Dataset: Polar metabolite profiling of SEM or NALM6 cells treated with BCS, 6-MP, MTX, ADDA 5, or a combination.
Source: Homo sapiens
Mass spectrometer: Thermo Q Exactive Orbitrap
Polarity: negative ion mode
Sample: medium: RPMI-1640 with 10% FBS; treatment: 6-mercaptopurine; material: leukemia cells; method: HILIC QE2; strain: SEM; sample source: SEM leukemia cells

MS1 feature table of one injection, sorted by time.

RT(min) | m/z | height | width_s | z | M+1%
12.83 | 336.066 | 1.7e5 | 46 | - | -
12.85 | 197.979 | 1.3e6 | 17 | - | -
12.85 | 168.985 | 5.4e5 | 18 | - | -
12.85 | 226.019 | 4.8e5 | 27 | 1 | 13
12.85 | 117.021 | 3.8e5 | 11 | - | -
12.85 | 139.995 | 3.5e5 | 12 | - | -
12.85 | 215.978 | 3.1e5 | 15 | - | -
12.85 | 125.008 | 2.9e5 | 15 | - | -
12.85 | 259.046 | 2.1e5 | 18 | 1 | 25
12.85 | 197.965 | 1.7e5 | 9 | - | -
12.85 | 152.999 | 1.6e5 | 15 | - | -
12.85 | 123.988 | 1.5e5 | 12 | - | -
12.87 | 339.057 | 5.0e5 | 11 | 1 | 14
12.87 | 331.031 | 1.3e5 | 20 | - | -
12.88 | 306.985 | 2.2e6 | 3 | 1 | 15
12.88 | 257.981 | 1.3e6 | 3 | 1 | 14
12.88 | 461.058 | 1.2e6 | 12 | 1 | 25
12.88 | 396.960 | 9.0e5 | 3 | - | -
12.88 | 267.072 | 2.8e5 | 12 | 1 | 6
12.88 | 251.041 | 2.4e5 | 12 | - | -
12.88 | 135.058 | 2.2e5 | 448 | - | -
12.88 | 372.058 | 2.0e5 | 10 | - | -
12.88 | 276.987 | 1.8e5 | 5 | - | -
12.88 | 198.008 | 1.7e5 | 8 | - | -
12.88 | 483.036 | 1.5e5 | 11 | - | -
12.88 | 422.088 | 1.3e5 | 5 | - | -
12.90 | 287.041 | 3.0e5 | 15 | 1 | 15
12.90 | 307.031 | 1.9e5 | 11 | - | -
12.90 | 251.962 | 1.3e5 | 9 | - | -
12.90 | 96.977 | 1.3e5 | 363 | - | -
12.93 | 169.993 | 1.0e6 | 50 | 1 | 6
12.93 | 198.063 | 3.2e5 | 5 | - | -
12.93 | 349.042 | 2.8e5 | 14 | 1 | 14
12.93 | 236.998 | 2.2e5 | 27 | - | -
12.98 | 117.021 | 3.1e5 | 11 | - | -
12.98 | 304.031 | 2.5e5 | 9 | 1 | 12
12.98 | 516.966 | 1.9e5 | 22 | - | -
12.98 | 260.041 | 1.7e5 | 13 | - | -
13.00 | 375.068 | 1.6e5 | 17 | - | -
13.00 | 134.995 | 1.5e5 | 20 | - | -
